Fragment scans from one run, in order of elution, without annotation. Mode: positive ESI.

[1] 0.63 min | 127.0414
# mz INTENSITY
127.0434 100
84.9652 78
102.9755 25
120.9853 15
98.9911 7
116.9762 7
98.9534 6
84.0494 6
82.0691 5

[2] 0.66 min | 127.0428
# mz INTENSITY
84.9645 100
127.0422 92
120.9834 9
109.0349 8
119.0255 8
104.9752 5
115.9657 5
81.0368 5
116.9733 5

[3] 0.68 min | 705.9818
# mz INTENSITY
644.0076 100
644.9981 11
624.0403 11
489.9993 10
410.8678 9
621.0959 8
500.2880 8
574.1110 8
373.7062 7
570.7712 7

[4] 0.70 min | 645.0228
# mz INTENSITY
645.0150 100
379.1241 25
286.9039 23
486.1003 23
641.4940 20
466.8464 19
191.9385 18
377.8015 18
488.9443 18
376.9657 18

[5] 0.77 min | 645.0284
# mz INTENSITY
645.0251 100
389.4177 76
400.1711 74
282.0679 70
449.0974 66
456.4640 66
502.9172 52
374.8709 50
444.8817 50
491.7984 50

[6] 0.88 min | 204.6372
# mz INTENSITY
188.0743 100
146.0640 32
132.0850 12
147.0627 11
118.0699 10
159.0934 9
170.0644 8
202.0256 6
154.0459 4
117.9607 4

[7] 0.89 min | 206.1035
# mz INTENSITY
188.0744 100
146.0618 44
118.0688 24
144.0852 17
170.0631 15
132.0835 14
147.0726 9
143.0757 8
189.0745 8
159.0941 7

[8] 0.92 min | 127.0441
# mz INTENSITY
127.0429 100
84.9631 75
102.9737 10
121.0411 9
110.0599 7
110.9817 6

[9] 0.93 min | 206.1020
# mz INTENSITY
188.0733 100
146.0636 40
144.0836 14
159.0938 7
189.0761 5
132.0867 5
118.0686 4

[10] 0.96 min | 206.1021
# mz INTENSITY
188.0733 100
146.0624 45
189.0732 15
144.0840 14
118.0678 9
132.0845 7
142.0689 6
188.0359 6
143.0688 6
119.0756 4

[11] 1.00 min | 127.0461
# mz INTENSITY
127.0423 100
84.9648 75
102.9751 29
120.9817 10
86.9575 7
85.0546 6

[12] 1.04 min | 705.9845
# mz INTENSITY
644.0186 100
645.0200 28
602.0166 22
170.9990 11
83.0278 11
577.1014 11
540.0334 10
478.0148 10
471.7084 10
622.0174 9

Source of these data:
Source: Homo sapiens
Mass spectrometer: impact
Sample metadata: material: feces; extract: ethanol-water (9:1); method: C18 reverse phase, ESI positive, Maxis Impact HD; clinical group: healthy; time: day 24
Project: Malawi Legume Study
